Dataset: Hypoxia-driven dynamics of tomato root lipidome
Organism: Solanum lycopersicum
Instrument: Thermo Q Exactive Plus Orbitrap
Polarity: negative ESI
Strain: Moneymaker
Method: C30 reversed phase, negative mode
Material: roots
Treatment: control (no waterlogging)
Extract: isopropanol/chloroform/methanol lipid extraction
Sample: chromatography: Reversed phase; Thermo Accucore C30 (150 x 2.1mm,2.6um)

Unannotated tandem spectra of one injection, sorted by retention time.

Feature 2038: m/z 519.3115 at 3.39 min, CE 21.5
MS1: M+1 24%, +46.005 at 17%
peak	M/Z	I(rel)
1	114.1062	17
2	115.9191	18
3	158.2033	14
4	158.9750	22
5	163.0324	70
6	165.9777	39
7	166.9812	24
8	173.0232	13
9	185.8276	13
10	251.8697	18
11	407.2578	42
12	433.9615	17
13	519.3115	999

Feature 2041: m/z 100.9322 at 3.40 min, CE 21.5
peak	M/Z	I(rel)
1	99.9243	247
2	100.8980	5
3	100.9246	205
4	100.9321	999
5	100.9633	6

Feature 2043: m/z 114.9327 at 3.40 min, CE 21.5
peak	M/Z	I(rel)
1	68.9942	104
2	70.9691	49
3	97.9299	112
4	99.9243	960
5	114.9327	999

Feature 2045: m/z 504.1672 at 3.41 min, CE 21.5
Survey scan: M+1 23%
peak	M/Z	I(rel)
1	56.0197	60
2	150.0008	79
3	151.1731	5
4	163.0323	20
5	164.0355	14
6	165.0283	22
7	166.0322	8
8	177.0916	15
9	269.7253	6
10	307.2635	10
11	314.0682	18
12	380.7086	6
13	504.1676	999

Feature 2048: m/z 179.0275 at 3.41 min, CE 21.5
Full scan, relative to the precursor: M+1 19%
peak	M/Z	I(rel)
1	59.0122	42
2	65.0271	17
3	71.0124	21
4	89.0226	31
5	99.9247	21
6	100.9320	49
7	115.9195	112
8	117.8839	14
9	131.0598	19
10	134.8740	149
11	134.8922	37
12	134.9866	88
13	135.0435	43
14	135.0805	26
15	144.9220	25
16	145.0394	30
17	146.0477	145
18	150.9520	27
19	162.0244	77
20	179.0274	999

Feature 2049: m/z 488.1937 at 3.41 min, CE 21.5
peak	M/Z	I(rel)
1	69.0454	139
2	69.0495	821
3	136.9657	32
4	150.0005	194
5	163.0333	72
6	165.9782	909
7	221.0382	82
8	265.0104	45
9	289.2959	115
10	290.2991	76
11	291.3019	81
12	295.2773	33
13	304.0845	42
14	324.1259	58
15	390.1205	999
16	419.1170	40
17	447.5481	38
18	454.2032	189
19	460.2333	43
20	470.1849	88

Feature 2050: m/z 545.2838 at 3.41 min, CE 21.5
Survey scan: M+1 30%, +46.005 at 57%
peak	M/Z	I(rel)
1	163.0325	999
2	495.3269	31
3	545.2802	154

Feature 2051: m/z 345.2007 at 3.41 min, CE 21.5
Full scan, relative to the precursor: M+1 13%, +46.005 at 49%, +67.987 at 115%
peak	M/Z	I(rel)
1	115.0328	13
2	147.0553	48
3	162.0252	58
4	163.0325	400
5	283.2166	18
6	299.1494	18
7	299.2017	271
8	304.7289	14
9	317.2058	187
10	345.2007	999

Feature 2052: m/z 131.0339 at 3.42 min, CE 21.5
peak	M/Z	I(rel)
1	85.0645	116
2	87.0437	283
3	98.9377	43
4	99.9244	286
5	113.0228	39
6	113.0595	35
7	113.9249	999
8	131.0336	158

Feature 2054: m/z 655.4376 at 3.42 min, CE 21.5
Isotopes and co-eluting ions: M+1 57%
peak	M/Z	I(rel)
1	112.9843	112
2	115.9193	38
3	158.9745	54
4	163.0329	54
5	165.9785	56
6	299.1663	33
7	299.2018	999
8	340.2030	74
9	355.2278	283

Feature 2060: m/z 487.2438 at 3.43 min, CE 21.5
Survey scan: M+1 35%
peak	M/Z	I(rel)
1	162.0253	5
2	163.0325	8
3	165.9787	5
4	196.0376	7
5	221.0388	18
6	237.0163	9
7	265.0108	11
8	288.2924	33
9	289.2957	31
10	290.2993	72
11	311.1220	13
12	323.1216	16
13	487.2426	999

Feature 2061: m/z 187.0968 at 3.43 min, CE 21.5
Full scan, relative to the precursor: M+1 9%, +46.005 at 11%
peak	M/Z	I(rel)
1	69.9527	62
2	69.9571	62
3	98.9379	15
4	99.9243	21
5	113.9249	40
6	115.9195	23
7	125.0959	439
8	126.0989	32
9	141.1276	21
10	142.8969	34
11	143.0701	20
12	143.1062	14
13	143.8977	36
14	158.8921	50
15	159.8929	60
16	169.0858	16
17	187.0968	999

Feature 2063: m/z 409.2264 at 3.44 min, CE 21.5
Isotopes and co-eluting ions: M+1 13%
peak	M/Z	I(rel)
1	70.0690	8
2	87.8916	7
3	112.9840	10
4	152.9851	85
5	163.0320	19
6	195.9610	8
7	255.2096	6
8	255.2329	153
9	354.4117	8
10	409.2269	999

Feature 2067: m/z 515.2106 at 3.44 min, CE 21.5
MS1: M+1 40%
peak	M/Z	I(rel)
1	57.9680	67
2	100.9323	151
3	115.9193	384
4	158.9746	832
5	163.0325	999
6	351.1973	190

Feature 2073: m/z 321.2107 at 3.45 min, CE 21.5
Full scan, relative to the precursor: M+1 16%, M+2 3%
peak	M/Z	I(rel)
1	69.9956	14
2	115.9191	6
3	303.1962	8
4	321.2105	999

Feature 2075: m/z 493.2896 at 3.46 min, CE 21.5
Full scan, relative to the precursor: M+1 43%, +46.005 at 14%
peak	M/Z	I(rel)
1	163.0325	999
2	493.2905	103

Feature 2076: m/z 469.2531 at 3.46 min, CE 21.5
peak	M/Z	I(rel)
1	68.9942	34
2	112.9842	308
3	162.0245	20
4	163.0325	431
5	451.2445	14
6	469.2486	999

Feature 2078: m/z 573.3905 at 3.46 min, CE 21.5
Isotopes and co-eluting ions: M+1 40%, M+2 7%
peak	M/Z	I(rel)
1	57.0423	56
2	163.0324	145
3	288.2924	277
4	513.3689	999

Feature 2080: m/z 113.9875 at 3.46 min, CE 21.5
peak	M/Z	I(rel)
1	68.9943	999
2	69.9976	855
3	97.9299	430
4	113.9877	171

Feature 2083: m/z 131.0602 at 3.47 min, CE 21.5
peak	M/Z	I(rel)
1	53.0090	12
2	54.0316	13
3	70.9148	71
4	85.0645	41
5	87.0436	86
6	98.9376	16
7	99.9244	94
8	113.9249	326
9	131.0603	999

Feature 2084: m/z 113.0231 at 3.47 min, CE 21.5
peak	M/Z	I(rel)
1	68.9942	999

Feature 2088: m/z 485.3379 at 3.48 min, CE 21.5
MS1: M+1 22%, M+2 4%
peak	M/Z	I(rel)
1	53.9276	53
2	196.0374	92
3	288.2927	999
4	485.3380	952

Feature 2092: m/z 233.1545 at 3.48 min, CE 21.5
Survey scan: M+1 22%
peak	M/Z	I(rel)
1	83.0487	8
2	163.0323	9
3	169.0845	5
4	233.1543	999

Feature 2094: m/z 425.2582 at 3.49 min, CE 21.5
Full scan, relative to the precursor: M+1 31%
peak	M/Z	I(rel)
1	69.4664	62
2	163.0325	16
3	425.2580	999

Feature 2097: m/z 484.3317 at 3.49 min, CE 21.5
peak	M/Z	I(rel)
1	144.9220	39
2	196.0375	103
3	287.2863	966
4	288.2924	84
5	484.3314	999

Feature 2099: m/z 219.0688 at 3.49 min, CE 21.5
peak	M/Z	I(rel)
1	219.1306	7
2	219.1750	999
3	219.2103	5
4	219.2194	7

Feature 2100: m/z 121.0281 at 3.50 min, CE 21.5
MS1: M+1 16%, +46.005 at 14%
peak	M/Z	I(rel)
1	59.0055	19
2	94.0284	52
3	121.0282	999

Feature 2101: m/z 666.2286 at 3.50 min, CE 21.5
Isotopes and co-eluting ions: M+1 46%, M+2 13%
peak	M/Z	I(rel)
1	165.9780	999
2	499.2410	44

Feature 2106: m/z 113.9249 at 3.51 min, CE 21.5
peak	M/Z	I(rel)
1	63.0023	8
2	68.9942	231
3	69.9976	223
4	71.0723	34
5	97.9298	110
6	113.9249	999

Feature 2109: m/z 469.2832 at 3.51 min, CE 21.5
peak	M/Z	I(rel)
1	68.9942	56
2	112.9842	588
3	162.0244	56
4	163.0325	999

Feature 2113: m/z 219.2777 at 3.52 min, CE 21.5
peak	M/Z	I(rel)
1	69.0316	999

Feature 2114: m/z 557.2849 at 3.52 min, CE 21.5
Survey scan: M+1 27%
peak	M/Z	I(rel)
1	61.9274	36
2	163.0325	999
3	219.0594	387
4	268.0597	35
5	288.2928	504
6	393.2440	37
7	497.3311	85
8	511.3193	43

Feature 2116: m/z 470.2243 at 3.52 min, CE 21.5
peak	M/Z	I(rel)
1	68.9942	85
2	112.9842	682
3	113.9875	48
4	146.1730	38
5	162.0252	46
6	163.0325	999
7	164.0363	330
8	165.0289	34
9	165.9776	39
10	242.2250	43
11	246.7782	35
12	257.9917	34
13	321.2104	125
14	452.2456	44

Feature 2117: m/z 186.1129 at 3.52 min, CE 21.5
peak	M/Z	I(rel)
1	99.9244	41
2	125.0959	844
3	139.8885	26
4	141.9044	40
5	142.0941	26
6	142.8974	44
7	158.8917	38
8	169.0862	31
9	186.1127	999

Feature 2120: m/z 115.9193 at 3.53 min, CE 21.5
peak	M/Z	I(rel)
1	70.9125	5
2	70.9169	13
3	99.9244	97
4	115.9193	999

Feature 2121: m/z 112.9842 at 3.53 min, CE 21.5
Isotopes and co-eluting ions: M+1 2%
peak	M/Z	I(rel)
1	68.9942	999
2	112.9842	105

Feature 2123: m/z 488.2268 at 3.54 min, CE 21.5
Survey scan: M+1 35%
peak	M/Z	I(rel)
1	150.0008	999
2	165.9780	36
3	390.1204	57

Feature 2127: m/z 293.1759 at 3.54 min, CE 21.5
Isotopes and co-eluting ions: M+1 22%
peak	M/Z	I(rel)
1	71.0123	66
2	112.9841	37
3	200.8584	80
4	220.1462	78
5	221.1543	674
6	236.1050	999
7	236.1296	32
8	293.1726	524

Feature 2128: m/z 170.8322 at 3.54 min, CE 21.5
peak	M/Z	I(rel)
1	55.0078	13
2	70.8800	69
3	71.9676	13
4	116.9330	16
5	126.0994	22
6	127.0751	175
7	127.1112	29
8	170.8323	999

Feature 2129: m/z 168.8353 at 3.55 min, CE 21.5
peak	M/Z	I(rel)
1	57.9399	26
2	58.9373	22
3	71.0488	67
4	97.0644	32
5	102.9371	24
6	125.0592	53
7	125.0959	588
8	134.8937	45
9	168.8353	999
